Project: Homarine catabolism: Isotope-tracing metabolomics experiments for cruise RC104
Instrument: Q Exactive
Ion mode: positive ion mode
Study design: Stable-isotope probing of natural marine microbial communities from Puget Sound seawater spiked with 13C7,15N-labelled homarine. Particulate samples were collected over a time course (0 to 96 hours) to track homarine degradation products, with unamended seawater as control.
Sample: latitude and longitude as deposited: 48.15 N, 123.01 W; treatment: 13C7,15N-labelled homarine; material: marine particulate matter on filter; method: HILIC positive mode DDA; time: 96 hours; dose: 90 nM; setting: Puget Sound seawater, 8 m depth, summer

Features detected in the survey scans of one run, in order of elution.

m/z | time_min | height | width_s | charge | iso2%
134.1062 | 7.50 | 1.0e4 | 25 | - | -
301.1389 | 7.50 | 1.0e4 | 10 | - | -
430.3017 | 7.50 | 8.4e3 | 11 | - | -
62.9824 | 7.52 | 4.4e4 | 80 | - | -
145.0719 | 7.52 | 4.3e4 | 5 | - | -
73.0766 | 7.52 | 3.1e4 | 95 | - | -
83.0657 | 7.52 | 2.5e4 | 34 | - | -
101.1076 | 7.52 | 2.4e4 | 53 | - | -
95.0494 | 7.52 | 1.6e4 | 26 | - | -
216.0961 | 7.52 | 1.2e4 | 6 | - | -
224.1642 | 7.52 | 1.1e4 | 7 | - | -
83.0748 | 7.52 | 1.0e4 | 67 | - | -
90.0554 | 7.52 | 7.9e3 | 29 | - | -
88.1125 | 7.54 | 3.7e4 | 25 | - | -
120.9723 | 7.54 | 1.5e4 | 30 | - | -
84.0812 | 7.54 | 1.4e4 | 13 | - | -
118.1538 | 7.56 | 1.8e4 | 11 | - | -
116.1072 | 7.56 | 1.6e4 | 9 | - | -
196.0801 | 7.56 | 1.3e4 | 6 | - | -
237.1957 | 7.56 | 1.1e4 | 26 | - | -
87.0558 | 7.56 | 8.1e3 | 62 | - | -
276.1008 | 7.58 | 4.7e4 | 23 | - | -
118.2049 | 7.58 | 3.3e4 | 10 | - | -
83.0560 | 7.58 | 2.7e4 | 24 | - | -
110.0716 | 7.58 | 1.7e4 | 6 | - | -
187.1439 | 7.58 | 1.2e4 | 70 | - | -
60.0450 | 7.61 | 2.9e4 | 12 | - | -
217.0680 | 7.61 | 2.2e4 | 17 | - | -
95.0442 | 7.63 | 3.0e4 | 11 | - | -
121.0895 | 7.63 | 2.1e4 | 6 | - | -
60.0580 | 7.63 | 2.0e4 | 11 | - | -
94.5470 | 7.63 | 1.9e4 | 16 | - | -
217.0885 | 7.63 | 1.4e4 | 24 | - | -
102.1280 | 7.63 | 1.3e4 | 24 | - | -
153.0737 | 7.65 | 3.8e4 | 16 | - | -
193.1545 | 7.65 | 1.6e4 | 13 | - | -
199.1802 | 7.65 | 1.2e4 | 76 | - | -
250.0506 | 7.67 | 4.8e4 | 43 | - | -
189.1231 | 7.67 | 4.3e4 | 13 | - | -
244.1176 | 7.67 | 2.0e4 | 10 | - | -
257.1489 | 7.69 | 3.3e4 | 31 | - | -
137.0265 | 7.69 | 2.2e4 | 8 | - | -
179.0045 | 7.71 | 5.7e4 | 13 | - | -
232.1289 | 7.71 | 3.7e4 | 48 | - | -
122.0064 | 7.71 | 2.8e4 | 25 | - | -
101.0712 | 7.71 | 1.9e4 | 7 | - | -
190.0893 | 7.73 | 4.4e4 | 17 | - | -
118.1163 | 7.77 | 5.6e4 | 11 | - | -
118.0049 | 7.77 | 4.7e4 | 15 | - | -
186.9436 | 7.77 | 2.8e4 | 20 | - | -
94.5458 | 7.80 | 3.2e4 | 9 | - | -
60.0579 | 7.80 | 3.0e4 | 9 | - | -
84.0579 | 7.88 | 4.8e4 | 35 | - | -
117.7628 | 7.90 | 5.2e4 | 11 | - | -
60.0451 | 7.92 | 5.6e4 | 14 | - | -
194.0455 | 7.92 | 5.3e4 | 28 | - | -
118.1805 | 7.96 | 5.8e4 | 19 | - | -
91.0295 | 7.96 | 5.6e4 | 9 | - | -
117.9914 | 7.96 | 5.5e4 | 21 | - | -
104.0530 | 7.96 | 5.1e4 | 15 | - | -
133.0718 | 7.96 | 4.9e4 | 11 | - | -
212.1430 | 7.96 | 4.5e4 | 13 | - | -
117.9679 | 7.97 | 6.6e4 | 16 | - | -
123.0917 | 7.99 | 5.9e4 | 136 | - | -
187.1075 | 7.99 | 5.9e4 | 38 | - | -
118.0277 | 7.99 | 4.7e4 | 13 | - | -
237.0899 | 7.99 | 3.8e4 | 15 | - | -
256.1286 | 8.01 | 3.6e4 | 6 | - | -
153.0535 | 8.03 | 5.1e4 | 14 | - | -
211.1074 | 8.03 | 2.3e4 | 43 | - | -
269.1005 | 8.05 | 3.0e4 | 10 | - | -
105.0448 | 8.05 | 2.7e4 | 11 | - | -
247.0056 | 8.05 | 2.5e4 | 20 | - | -
313.1613 | 8.05 | 2.0e4 | 11 | - | -
158.1650 | 8.07 | 3.1e4 | 100 | - | -
239.1418 | 8.07 | 2.3e4 | 13 | - | -
95.0243 | 8.09 | 5.7e4 | 86 | - | -
277.1987 | 8.09 | 5.2e4 | 113 | - | -
101.0826 | 8.09 | 2.9e4 | 52 | - | -
230.2475 | 8.09 | 2.4e4 | 26 | - | -
285.1995 | 8.09 | 2.1e4 | 14 | - | -
176.0915 | 8.11 | 5.0e4 | 16 | - | -
217.1180 | 8.11 | 2.2e4 | 26 | - | -
135.0300 | 8.11 | 2.0e4 | 12 | - | -
274.2735 | 8.11 | 1.6e4 | 12 | - | -
138.0490 | 8.13 | 6.1e4 | 9 | - | -
231.1335 | 8.13 | 5.5e4 | 23 | - | -
206.0963 | 8.13 | 3.7e4 | 12 | - | -
118.0716 | 8.13 | 3.4e4 | 6 | - | -
307.0434 | 8.13 | 2.5e4 | 18 | - | -
103.0869 | 8.13 | 1.8e4 | 28 | - | -
233.0257 | 8.13 | 1.3e4 | 7 | - | -
139.0513 | 8.15 | 3.2e4 | 9 | - | -
123.0206 | 8.15 | 2.8e4 | 6 | - | -
110.0351 | 8.15 | 2.5e4 | 7 | - | -
96.0448 | 8.15 | 1.9e4 | 15 | - | -
359.2394 | 8.15 | 1.9e4 | 25 | - | -
436.3412 | 8.15 | 1.6e4 | 12 | - | -
82.8654 | 8.15 | 9.8e3 | 13 | - | -
166.0497 | 8.17 | 2.0e4 | 42 | - | -
172.9655 | 8.17 | 1.8e4 | 10 | - | -
270.0845 | 8.17 | 1.8e4 | 9 | - | -
290.2684 | 8.17 | 1.5e4 | 58 | - | -
138.0426 | 8.19 | 4.8e4 | 13 | - | -
241.1543 | 8.19 | 3.2e4 | 100 | - | -
83.0561 | 8.19 | 2.0e4 | 27 | - | -
261.1263 | 8.19 | 1.7e4 | 13 | - | -
258.1444 | 8.19 | 1.5e4 | 15 | - | -
161.0958 | 8.21 | 2.5e4 | 51 | - | -
145.9853 | 8.21 | 1.8e4 | 16 | - | -
228.9600 | 8.21 | 1.2e4 | 19 | - | -
269.1128 | 8.21 | 1.2e4 | 57 | - | -
228.2319 | 8.21 | 1.1e4 | 35 | - | -
84.0812 | 8.21 | 9.7e3 | 6 | - | -
164.0564 | 8.23 | 6.6e4 | 20 | - | -
191.1024 | 8.23 | 5.7e4 | 38 | - | -
141.1132 | 8.23 | 1.5e4 | 35 | - | -
327.1406 | 8.23 | 1.1e4 | 9 | - | -
188.1279 | 8.23 | 1.1e4 | 79 | - | -
182.1174 | 8.23 | 1.1e4 | 11 | - | -
193.1334 | 8.23 | 8.8e3 | 40 | - | -
118.4191 | 8.25 | 5.5e4 | 7 | - | -
260.1504 | 8.25 | 1.6e4 | 40 | - | -
162.9842 | 8.25 | 1.5e4 | 20 | - | -
76.0763 | 8.25 | 1.1e4 | 44 | - | -
244.1902 | 8.25 | 1.0e4 | 9 | - | -
107.9670 | 8.25 | 9.7e3 | 17 | - | -
189.0737 | 8.25 | 9.6e3 | 19 | - | -
258.1559 | 8.25 | 9.0e3 | 9 | - | -
183.1602 | 8.25 | 8.3e3 | 35 | - | -
148.9877 | 8.27 | 1.2e4 | 22 | - | -
148.0391 | 8.27 | 1.0e4 | 19 | - | -
396.3941 | 8.27 | 9.7e3 | 29 | - | -
186.0384 | 8.27 | 7.7e3 | 8 | - | -
88.1125 | 8.27 | 7.7e3 | 10 | - | -
250.0506 | 8.30 | 3.1e4 | 20 | - | -
102.1280 | 8.30 | 2.8e4 | 25 | - | -
196.0801 | 8.30 | 1.4e4 | 23 | - | -
112.0759 | 8.30 | 1.3e4 | 30 | - | -
100.0247 | 8.30 | 8.9e3 | 10 | - | -
232.0291 | 8.30 | 7.8e3 | 12 | - | -
84.0578 | 8.32 | 3.4e4 | 16 | - | -
138.4751 | 8.32 | 2.7e4 | 10 | - | -
275.0905 | 8.32 | 1.5e4 | 23 | - | -
158.9859 | 8.32 | 1.2e4 | 72 | - | -
219.1418 | 8.32 | 1.2e4 | 13 | - | -
207.0588 | 8.32 | 1.1e4 | 13 | - | -
212.1391 | 8.32 | 1.0e4 | 11 | - | -
137.9838 | 8.35 | 2.2e4 | 16 | - | -
110.0602 | 8.35 | 2.1e4 | 40 | - | -
78.9562 | 8.35 | 1.5e4 | 22 | - | -
130.0611 | 8.35 | 1.3e4 | 11 | - | -
104.1072 | 8.35 | 1.0e4 | 76 | - | -
106.9718 | 8.35 | 1.0e4 | 10 | - | -
138.0805 | 8.35 | 9.9e3 | 8 | - | -
159.0915 | 8.37 | 3.7e4 | 27 | - | -
201.0247 | 8.37 | 3.5e4 | 18 | - | -
137.9034 | 8.37 | 1.1e4 | 12 | - | -
116.0020 | 8.37 | 1.0e4 | 18 | - | -
126.0774 | 8.37 | 9.6e3 | 8 | - | -
203.9554 | 8.37 | 7.7e3 | 10 | - | -
196.1079 | 8.39 | 2.5e4 | 15 | - | -
163.0326 | 8.39 | 1.9e4 | 19 | - | -
134.0963 | 8.39 | 1.7e4 | 4 | - | -
117.0660 | 8.39 | 1.2e4 | 94 | - | -
226.1799 | 8.39 | 1.2e4 | 71 | - | -
270.1478 | 8.39 | 1.1e4 | 20 | - | -
168.1228 | 8.39 | 9.6e3 | 11 | - | -
145.0718 | 8.39 | 8.0e3 | 19 | - | -
133.0759 | 8.41 | 2.3e4 | 17 | - | -
120.9723 | 8.41 | 2.2e4 | 15 | - | -
144.9273 | 8.41 | 2.1e4 | 15 | - | -
197.0082 | 8.41 | 1.6e4 | 19 | - | -
149.0133 | 8.41 | 1.6e4 | 23 | - | -
208.1000 | 8.41 | 1.6e4 | 22 | - | -
160.0366 | 8.41 | 1.2e4 | 17 | - | -
274.0565 | 8.41 | 1.0e4 | 14 | - | -
209.0517 | 8.41 | 8.4e3 | 10 | - | -
122.0064 | 8.43 | 5.4e4 | 23 | - | -
137.6359 | 8.43 | 3.2e4 | 18 | - | -
105.0450 | 8.43 | 2.3e4 | 112 | - | -
248.1489 | 8.43 | 1.7e4 | 11 | - | -
244.0788 | 8.43 | 1.6e4 | 23 | - | -
329.2793 | 8.43 | 1.5e4 | 23 | - | -
172.1523 | 8.43 | 9.4e3 | 19 | - | -
347.1443 | 8.46 | 4.3e4 | 21 | 1 | -
161.1071 | 8.46 | 2.5e4 | 107 | - | -
138.0850 | 8.46 | 2.2e4 | 8 | - | -
487.1775 | 8.46 | 1.7e4 | 11 | - | -
240.1420 | 8.46 | 1.6e4 | 89 | - | -
93.0577 | 8.46 | 1.6e4 | 19 | - | -
158.0810 | 8.48 | 5.1e4 | 19 | 1 | -
176.1046 | 8.48 | 1.5e4 | 20 | - | -
137.1072 | 8.48 | 9.8e3 | 78 | - | -
65.0267 | 8.48 | 9.5e3 | 21 | - | -
267.1546 | 8.50 | 5.0e4 | 48 | - | -
126.8953 | 8.50 | 3.4e4 | 22 | - | -
124.8973 | 8.50 | 3.1e4 | 24 | - | -
176.1279 | 8.50 | 3.0e4 | 21 | - | -
84.0449 | 8.50 | 1.0e4 | 11 | - | -
